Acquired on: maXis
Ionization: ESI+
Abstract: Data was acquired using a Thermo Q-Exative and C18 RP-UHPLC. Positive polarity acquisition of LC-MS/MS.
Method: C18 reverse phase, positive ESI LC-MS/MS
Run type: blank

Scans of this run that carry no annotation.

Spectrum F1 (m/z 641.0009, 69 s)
602.0185;100
603.0249;31
583.0194;23
637.9780;19
477.9837;19
582.0153;19
622.0228;18
604.0308;18
582.1185;18
303.1838;17
289.9053;16
539.9952;16
617.9633;16
550.6548;16
575.7234;15
518.9550;15
372.2080;14
449.3424;14
227.9460;14
287.9994;14
480.8391;14
422.8044;14
477.3016;14
524.3490;13
435.9738;13
100.9677;12
286.9778;12
410.9123;12

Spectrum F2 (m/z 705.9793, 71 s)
644.0106;100
705.9792;45
602.0154;39
645.0133;19
646.0318;14
603.0248;14
685.9762;14
640.9791;9
187.9472;8
639.9767;8
527.7137;8
84.9661;7
517.9997;7
244.9298;7
572.8173;7
563.6288;7
703.9790;7
469.7570;7
622.0211;7
254.7489;7
583.0176;7
678.7314;7
478.9663;7
687.9954;7
158.9731;6
419.9967;6
588.7659;6
393.9719;6

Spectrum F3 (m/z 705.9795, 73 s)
644.0078;100
705.9792;58
602.0253;33
685.9777;17
622.0211;13
530.7981;12
645.0140;12
582.0300;10
448.8394;10
603.0245;9
84.9625;8
397.9117;8
595.2133;8
644.1188;8
612.9738;8
703.9757;7
413.9764;7
456.8985;7
647.0409;7
383.9504;7
478.0053;7
686.9739;7
540.0024;7
499.9929;7
604.0261;7
637.9908;7
449.8466;7
355.8686;6

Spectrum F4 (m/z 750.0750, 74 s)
129.0530;100
622.0288;11
644.0069;11
705.9811;9
95.0872;7
131.0563;7
401.8751;7
488.8493;7
114.0738;7
66.0761;6
717.9441;6
645.0094;6
707.0290;6
635.8835;6
707.9880;6
96.0531;6
636.8062;6
617.9796;6
445.8289;6
677.9715;6
130.0561;6
507.8112;6
506.8753;5
512.8364;5
657.9865;5
558.7169;5
119.9482;5
577.3317;5

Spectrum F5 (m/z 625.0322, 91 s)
622.0281;100
623.0302;31
540.0043;14
477.9875;6
393.9680;5
558.0145;5
475.9910;5
541.0063;3
455.9846;3
331.9521;3
413.9748;2
351.9579;2

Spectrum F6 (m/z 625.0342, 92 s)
622.0286;100
623.0309;38
540.0048;16
477.9875;6
475.9925;5
558.0158;5
393.9690;5
541.0076;4
413.9754;3
331.9525;3
455.9876;3
415.9722;3
351.9587;2

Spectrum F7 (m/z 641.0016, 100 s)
602.0208;100
582.0129;26
603.0292;18
518.0087;16
414.8305;15
267.9470;14
542.0074;13
622.0183;13
540.0084;13
471.9442;12
517.7963;12
446.8536;12
528.3351;12
539.0172;12
528.7968;11
206.9681;11
619.9639;11
339.0062;11
249.9677;10
316.9471;10
269.9944;10
390.9041;10
307.9969;10
376.4426;10
586.7852;10
520.7680;10
617.9478;10
277.9739;9

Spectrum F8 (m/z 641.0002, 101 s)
602.0218;100
517.9904;20
582.0140;20
393.9691;19
455.9803;19
603.0322;18
541.9917;17
348.0146;16
601.9156;16
622.0359;16
298.9806;15
519.9925;15
343.2322;14
544.7461;14
557.7354;14
371.9685;14
497.9921;14
149.0906;13
351.9857;13
540.0059;13
169.9519;13
370.8706;13
425.4656;13
396.0264;13
125.9858;13
288.9854;13
335.8583;13
148.9644;12

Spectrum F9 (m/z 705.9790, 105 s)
644.0074;100
705.9752;49
602.0191;40
645.0132;20
622.0183;15
582.0106;14
603.0176;12
541.9843;9
455.9879;8
686.9523;8
578.1060;8
420.4450;7
690.0048;7
634.7477;7
685.9712;7
518.0256;7
555.7559;7
635.9932;7
84.9588;7
456.9921;7
432.8083;7
504.8143;6
637.9839;6
86.9159;6
617.9699;6
644.0869;6
623.0656;6
657.9690;6

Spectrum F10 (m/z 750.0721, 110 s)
129.0517;100
705.9744;26
602.0172;18
644.0113;11
131.0540;11
279.9061;8
620.0619;8
622.0197;8
509.0394;8
622.0833;7
533.5569;7
379.9338;7
534.3103;7
706.9656;7
707.9755;7
349.8266;7
596.8586;7
429.8520;7
598.9245;7
723.9995;7
604.9480;6
473.4567;6
555.7745;6
610.3581;6
130.0543;6
513.4805;6
710.0399;6
224.0697;6

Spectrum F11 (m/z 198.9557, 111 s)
174.9774;100
156.9658;79
138.9599;50
120.9537;48
158.9709;40
176.9813;38
140.9585;21
122.9496;19
116.9738;16
106.9906;15
157.9588;14
96.9984;14
131.9591;14
168.0781;13
100.9397;12
164.9817;12
177.9721;12
96.9379;11
195.9935;11
134.9399;11
125.0059;10
98.9879;9
152.9504;9
185.0400;9
161.8534;9
162.9326;9
194.9892;9
116.9320;8

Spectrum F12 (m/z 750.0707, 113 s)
129.0521;100
705.9795;17
602.0197;16
622.0356;12
706.9800;11
518.2849;8
704.1356;8
529.2814;8
203.0175;8
447.0766;8
549.9366;8
131.1633;8
610.8693;8
644.0092;8
630.2916;7
130.0570;7
270.0369;7
685.9757;7
228.0600;6
639.9961;6
132.9029;6
342.9598;6
562.2894;6
643.9950;6
203.0629;6
593.7303;6
719.0795;6
561.7521;6

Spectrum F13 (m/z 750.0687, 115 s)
129.0516;100
644.0157;12
377.1721;11
600.8335;9
629.7179;9
539.9962;8
417.1783;8
705.9833;8
594.3264;8
601.8817;8
564.3088;7
574.9129;7
576.7639;7
606.7442;7
706.9807;7
130.0550;7
639.7045;7
217.0815;7
588.7854;7
677.9758;7
132.1076;7
622.0289;7
444.7636;7
577.9389;7
128.0650;6
630.0971;6
315.2682;6
563.2798;6

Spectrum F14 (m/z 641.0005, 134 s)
602.0208;100
603.0350;44
517.9988;23
637.9761;22
582.0233;21
540.0116;18
468.9174;17
641.0065;15
562.0144;14
308.0004;12
548.8184;12
158.9656;12
331.1824;12
456.0536;12
446.8540;12
242.9307;11
604.0278;11
186.0335;11
492.3282;11
397.4600;11
541.0130;11
394.8920;11
449.3031;11
491.3230;11
138.0101;11
296.9269;11
603.1016;11
508.7348;10

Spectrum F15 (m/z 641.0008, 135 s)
602.0235;100
603.0256;40
622.0233;23
393.9655;20
455.9744;20
393.8695;18
337.9969;16
539.9918;16
637.9698;15
373.9591;15
513.8188;15
348.0036;14
604.1371;14
495.1951;14
232.9890;13
307.9830;12
391.9741;12
562.0065;12
429.8399;12
435.8702;12
191.9585;12
322.9209;12
497.9461;12
349.0020;12
599.4213;12
396.8618;12
424.8018;12
505.7753;12

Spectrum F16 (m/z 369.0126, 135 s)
247.9286;100
355.9462;98
297.9914;68
254.9219;58
313.9364;45
229.9187;43
246.9237;39
185.1399;36
289.2458;36
331.9533;36
230.9311;36
307.9897;33
318.8186;33
317.9921;31
271.9310;31
333.9541;31
169.8043;30
125.9932;30

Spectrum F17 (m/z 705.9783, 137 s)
644.0068;100
602.0228;57
705.9804;57
645.0106;30
582.0129;16
685.9645;11
383.9394;10
88.0931;9
432.9698;9
450.9397;9
570.7831;9
207.9905;9
454.9209;9
558.2523;9
428.9255;8
323.2354;8
611.7297;8
620.0674;8
191.0616;8
304.9345;8
679.0065;7
381.3301;7
481.9821;7
488.9333;7
644.7679;7
667.9661;7
158.1846;7
441.8214;7

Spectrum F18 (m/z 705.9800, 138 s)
644.0077;100
705.9744;40
602.0223;26
645.0106;20
685.9759;17
644.1118;14
622.0242;13
631.0210;9
518.0024;8
703.9814;8
378.9116;8
603.0287;8
519.7754;7
570.7595;7
504.4352;7
84.9571;7
646.0130;7
361.8492;6
573.2842;6
659.9547;6
95.0389;6
418.8904;6
430.3761;6
523.7532;6
290.9422;6
475.9868;6
540.0103;6
548.7484;6

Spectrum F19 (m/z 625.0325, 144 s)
622.0285;100
623.0302;33
540.0046;13
477.9881;7
558.0153;5
541.0080;4
393.9693;4
475.9917;4
455.9865;3
331.9521;3
415.9722;2

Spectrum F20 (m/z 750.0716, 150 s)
129.0523;100
602.0212;11
706.9872;11
556.4404;11
489.8434;10
542.3129;10
659.3313;10
130.0590;9
705.9922;9
656.1448;9
604.3519;9
614.7274;9
645.7271;8
622.0229;8
515.4963;8
272.9029;8
674.7495;8
729.9471;8
538.3666;8
717.6142;8
462.7131;8
643.7584;8
573.9741;7
600.7652;7
398.8681;7
642.2814;7
657.9844;7
624.0138;7

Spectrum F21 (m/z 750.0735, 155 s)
129.0529;100
644.0038;18
558.7831;15
602.0137;14
152.0594;14
503.4621;13
603.0236;12
133.0415;12
706.9877;12
743.1548;12
487.3126;11
127.0861;11
415.9611;11
678.1053;11
540.0009;10
612.7491;10
720.6852;10
631.7251;10
703.9934;10
732.7430;10
130.0501;9
545.8373;9
622.0296;9
112.0489;9
624.0289;9
512.8549;9
549.7737;9
158.9556;8

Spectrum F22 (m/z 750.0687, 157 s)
129.0517;100
705.9918;22
541.4478;14
644.0080;13
545.2105;13
309.6809;11
622.0267;11
128.9800;11
522.7390;11
678.0007;11
281.9422;11
372.8950;10
363.3482;10
382.8494;10
563.7377;10
582.0181;10
129.1291;9
644.1976;9
572.0947;9
637.1129;9
388.9180;9
645.0062;8
370.8555;8
571.9520;8
591.2434;8
363.1625;8
561.0034;8
650.1906;8

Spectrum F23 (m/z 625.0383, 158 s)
622.0283;100
623.0306;36
540.0038;15
477.9876;6
558.0153;6
475.9918;4
393.9696;4
541.0068;4
415.9704;4
413.9753;3
331.9518;3
455.9854;2
478.9892;2
351.9599;2
269.9341;2
289.9424;2

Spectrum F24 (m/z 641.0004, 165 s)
602.0211;100
455.9944;24
604.0249;22
603.0225;20
398.9649;20
582.0133;18
124.0034;15
203.1510;15
518.7742;15
329.9716;14
285.9554;14
603.2141;13
338.0116;13
307.9927;13
278.1664;13
457.3240;13
635.4983;13
267.9406;12
331.9533;12
410.3889;11
524.9185;11
217.0494;11
478.2970;11
284.9411;11
541.9907;11
564.7957;11
228.9678;11
274.9397;11

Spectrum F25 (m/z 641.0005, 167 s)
602.0226;100
297.9865;33
371.9782;30
582.0069;22
637.9706;21
455.9803;20
522.0059;19
538.0165;19
327.9922;18
483.2706;18
498.2037;18
356.9124;17
435.2729;17
298.9858;17
360.3646;17
261.9512;16
317.9887;16
603.0140;16
434.0172;16
469.8264;16
284.7231;15
328.9974;15
448.7642;15
281.1818;15
435.9742;15
472.8865;15
540.5094;15
375.9571;15

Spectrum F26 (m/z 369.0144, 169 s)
247.9301;100
254.9271;51
297.9869;51
100.9713;48
243.9393;48
265.9461;43
229.9219;41
276.9773;40
318.0099;40
355.9577;39
323.2176;36
316.9366;35
331.9541;32
245.9335;32
110.9749;30
245.8830;29
249.9679;29
107.0863;27
308.9987;27
120.9762;26

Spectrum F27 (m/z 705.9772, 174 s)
644.0084;100
705.9835;40
602.0233;16
645.0078;12
518.7967;11
580.4269;11
622.0441;9
690.7066;9
488.4279;8
549.7363;8
552.7562;8
673.7328;8
503.2034;8
435.3350;8
539.8069;8
647.0312;8
523.7894;8
582.0005;8
613.7423;8
84.9625;7
152.0520;7
579.2493;7
503.0072;7
600.0883;7
703.0211;7
555.9249;7
603.0048;7
685.9908;7

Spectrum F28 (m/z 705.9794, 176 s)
644.0079;100
705.9720;63
602.0300;46
645.0091;25
518.2942;17
622.0286;16
432.3867;14
581.8694;13
608.7733;13
84.9589;13
383.3125;12
498.8072;12
86.9141;12
87.0532;12
384.8748;12
542.0587;12
390.8729;12
531.7772;12
680.0377;12
653.7234;11
456.9882;11
197.1659;11
511.3029;11
544.7650;11
560.2503;11
644.1926;11
513.9495;10
514.7791;10

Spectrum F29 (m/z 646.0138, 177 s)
644.0079;100
289.9190;10
522.2347;9
530.7875;9
503.2838;9
548.2925;9
470.3565;8
351.9347;8
500.8383;8
164.0639;7
558.9007;7
165.1326;7
181.8546;7
623.0363;7
136.0577;7
518.4346;7
544.9878;7
341.2306;7
95.0273;7
388.2480;7
508.3091;7
646.0094;7
262.9495;7
490.9310;6
539.2714;6
337.8471;6
484.8100;6
602.7308;6

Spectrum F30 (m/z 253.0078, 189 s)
234.9507;100
216.9372;37
198.9280;37
235.9517;21
152.9439;20
236.9486;18
217.9361;17
178.9292;13
118.9922;13
176.8918;12
140.9118;12
105.0716;11
164.9589;11
238.9130;11
117.9364;11
195.9034;11
127.0000;10
147.0249;10
189.9696;10
203.9335;10
213.0206;10
231.9295;10
188.9732;10
200.9495;10
242.9157;10
175.1353;10
194.9558;10
218.1755;10

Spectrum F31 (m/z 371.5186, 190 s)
355.9529;100
247.9288;84
229.9200;75
329.9494;61
227.9561;59
327.9973;57
311.9495;55
288.9854;53
309.9461;53
274.9264;50
271.9367;49
269.9339;49
120.9738;47
248.8093;45
309.9888;44
333.9495;44
289.9939;44

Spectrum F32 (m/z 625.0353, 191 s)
622.0287;100
623.0312;35
540.0046;17
477.9871;7
558.0153;7
541.0070;4
475.9910;4
393.9689;4
331.9529;3
415.9700;3
455.9849;3
413.9761;2
289.9426;2
478.9886;2

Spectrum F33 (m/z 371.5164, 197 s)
247.9315;100
313.9465;88
100.9731;75
271.9299;62
246.9217;60
355.9511;57
245.9713;52
243.9324;49
297.9846;49
330.9459;46
311.9455;45
212.9155;41
229.9181;41
353.9494;41
299.8976;40
266.9445;39
285.9454;39
369.9642;37
190.9848;37
202.1010;37

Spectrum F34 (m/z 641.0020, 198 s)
602.0214;100
582.0132;32
518.0069;24
538.0762;22
428.8925;17
387.8524;17
561.8466;17
603.0267;17
631.5203;16
637.9782;15
129.0704;15
412.8289;15
449.9144;15
477.9795;15
290.2948;15
221.1099;14
356.0639;14
455.9178;14
395.9001;13
390.9279;13
421.9834;13
481.8860;13
310.9942;13
582.4786;13
635.5483;13
503.7878;12
308.1924;12
586.9106;12

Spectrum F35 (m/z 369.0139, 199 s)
313.9411;100
101.9931;99
311.9465;98
331.9543;81
271.9291;78
297.9817;78
183.9812;67
210.9251;63
243.9352;60
288.9829;58
355.9542;56
229.9203;55
274.9267;55
246.9211;55
359.2456;53
263.9045;51
353.9504;50
330.9393;50
155.9612;47
291.9483;47
265.9527;46
341.2390;46
260.9578;45
309.0515;44

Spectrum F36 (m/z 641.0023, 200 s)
602.0190;100
622.0332;64
603.0267;62
582.0187;54
541.9953;51
254.9362;39
518.0067;38
434.8663;31
539.9922;31
552.7748;30
446.8582;29
456.9973;29
562.0048;29
457.9788;28
168.0035;28
336.9633;28
486.3826;27
602.2621;27
247.9290;27
310.9240;27
276.2597;26
413.8432;26
467.9106;26
542.7484;26
488.8848;26
502.7575;26
281.9255;25
309.9398;25

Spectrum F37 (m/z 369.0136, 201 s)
247.9308;100
329.9506;59
120.9742;47
297.9858;45
317.9922;42
355.9514;40
331.9507;39
99.0098;36
353.9525;36
229.9162;33
266.9490;32
164.9640;31
347.9962;30
181.9564;30
245.9341;30
306.9943;30
329.8865;28

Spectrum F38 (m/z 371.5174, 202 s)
247.9297;100
269.9321;40
276.9825;27
355.9584;26
311.9438;25
212.9110;25
118.9792;25
229.9168;23
332.9396;23
336.2229;23
254.9239;23
280.9743;22
120.9771;22
329.9568;22
354.8795;20

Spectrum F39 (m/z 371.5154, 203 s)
297.9896;100
100.9713;76
120.9775;39
247.9341;38
313.9398;35
229.9190;34
265.9407;33
299.9852;32
329.9587;31
332.0295;29
157.9022;28
247.9634;27
288.9369;26
271.9334;26
285.9452;26
102.0995;25
282.9144;24
298.9826;24
311.9460;24
312.9429;24

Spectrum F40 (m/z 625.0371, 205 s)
622.0280;100
623.0303;38
540.0043;16
477.9881;7
541.0068;7
558.0156;6
393.9694;5
455.9854;4
331.9550;4
413.9758;4
475.9917;3
415.9714;3
351.9590;2

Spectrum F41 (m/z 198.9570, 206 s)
174.9729;100
176.9787;33
140.9575;31
156.9655;27
138.9603;21
120.9530;11
158.9694;10
169.0358;10
93.0609;10
107.0884;9
106.9967;9
96.9358;8
184.9100;8
189.9229;8
166.1713;8
169.9571;8
84.9625;8
169.0771;7
169.9390;7
179.0718;7
129.0545;7
137.0658;7
175.9739;7
183.0199;7
194.9873;7
129.0206;7
134.9493;7
194.9124;7

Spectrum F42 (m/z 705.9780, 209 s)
644.0082;100
602.0303;23
705.9850;20
645.0165;17
514.9504;12
622.0303;12
489.2409;10
518.0000;10
400.3108;10
552.8777;10
386.2019;9
481.2491;9
522.8843;9
668.8140;9
535.0002;9
588.8337;9
543.2950;8
381.8892;8
274.1030;8
301.1554;8
529.2084;8
645.1137;8
646.0040;8
529.9541;7
444.3194;7
450.8340;7
375.8798;7
605.3885;7

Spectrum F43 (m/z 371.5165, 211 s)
247.9317;100
313.9466;78
254.9259;77
355.9510;77
271.9334;72
297.9897;60
267.9360;56
145.0143;55
307.9935;55
207.9504;54
82.9860;53
120.9758;53
330.8786;52
100.9700;48
338.0042;48
291.9386;45

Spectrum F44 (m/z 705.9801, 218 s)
644.0082;100
705.9777;18
602.0326;18
645.0091;14
448.8692;13
603.0209;12
158.9706;12
630.7660;11
573.8409;10
498.8976;10
622.7780;10
217.1577;10
387.4296;10
593.8807;10
276.1672;10
366.9951;10
550.9255;9
128.9529;9
317.2091;9
588.7710;9
646.0707;9
360.9081;9
566.8430;9
512.2292;9
459.7332;8
388.0442;8
503.8412;8
149.0081;8

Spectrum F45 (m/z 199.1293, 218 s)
174.9738;100
140.9603;56
176.9802;47
158.9667;35
194.9874;35
156.9659;34
138.9535;27
120.9518;20
170.9668;17
102.9509;16
192.9856;14
106.0684;13
157.9659;12
181.1207;12
96.9378;12
118.9684;12
175.9747;11
152.9557;11
122.9471;11
193.9771;11
116.9346;10
155.9324;10
104.9473;10
120.9385;10
124.9504;10
148.9668;10
168.9605;10
47.9426;10

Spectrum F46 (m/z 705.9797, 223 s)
644.0089;100
602.0145;35
645.0124;29
466.3725;14
582.0037;13
705.9855;13
442.8582;12
497.3164;12
457.8385;11
607.7143;11
58.8886;11
468.9519;11
427.2720;10
455.8329;10
391.0065;10
472.7999;10
476.4162;10
402.3060;10
408.9563;10
448.8356;10
504.7208;10
349.4032;9
504.8101;9
522.8663;9
547.3339;9
619.9543;9
473.8162;9
606.2401;9

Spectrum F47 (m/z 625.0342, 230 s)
622.0281;100
623.0302;33
540.0057;14
477.9864;7
393.9670;7
558.0150;6
541.0087;5
475.9907;4
331.9512;3
413.9743;3
455.9854;3
351.9595;3
415.9707;3

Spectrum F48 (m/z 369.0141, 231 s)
247.9312;100
229.9191;71
355.9590;62
100.9741;56
270.9187;54
245.9361;44
311.9438;43
168.0053;42
244.9269;40
290.9331;40
120.9747;39
351.9615;39
254.9173;36
335.3972;35
243.9365;34
270.9689;34
333.1897;33
293.3444;32
151.0046;31
307.9879;31

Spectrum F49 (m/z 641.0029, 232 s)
602.0244;100
517.9992;15
637.9730;15
622.0192;15
562.0157;15
414.2964;13
582.0079;13
412.9137;13
511.1411;13
328.9973;13
485.3004;13
538.0204;12
583.0209;12
601.5258;12
603.0309;12
373.9591;12
72.0131;11
541.9985;11
130.0630;11
394.9793;11
526.4910;11
48.9999;11
329.8958;11
488.2346;10
432.9574;10
188.0046;10
498.8072;10
464.2841;10

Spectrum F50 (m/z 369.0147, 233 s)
276.9855;100
247.9322;99
100.9718;86
297.9896;81
311.9418;74
245.9321;69
317.1951;68
123.9931;65
205.8288;65
214.9983;65
289.9455;65
250.9739;63
267.9342;61
243.9344;57
254.9269;54
330.9413;54
355.9511;52

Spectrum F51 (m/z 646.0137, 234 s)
333.0608;100
644.0070;25
334.0645;24
335.0533;10
456.8284;4
578.0731;4
622.7437;4
367.0320;3
232.9770;3
521.8578;3
534.8212;3
393.3688;3
453.4001;3
623.0364;3
96.0805;3
541.5175;3
159.0860;3
540.0104;3
230.1123;3
495.8061;3
514.2517;3
332.4029;3
311.0960;3
336.0507;3
458.1535;3
524.7137;3
622.0359;3
296.1569;3
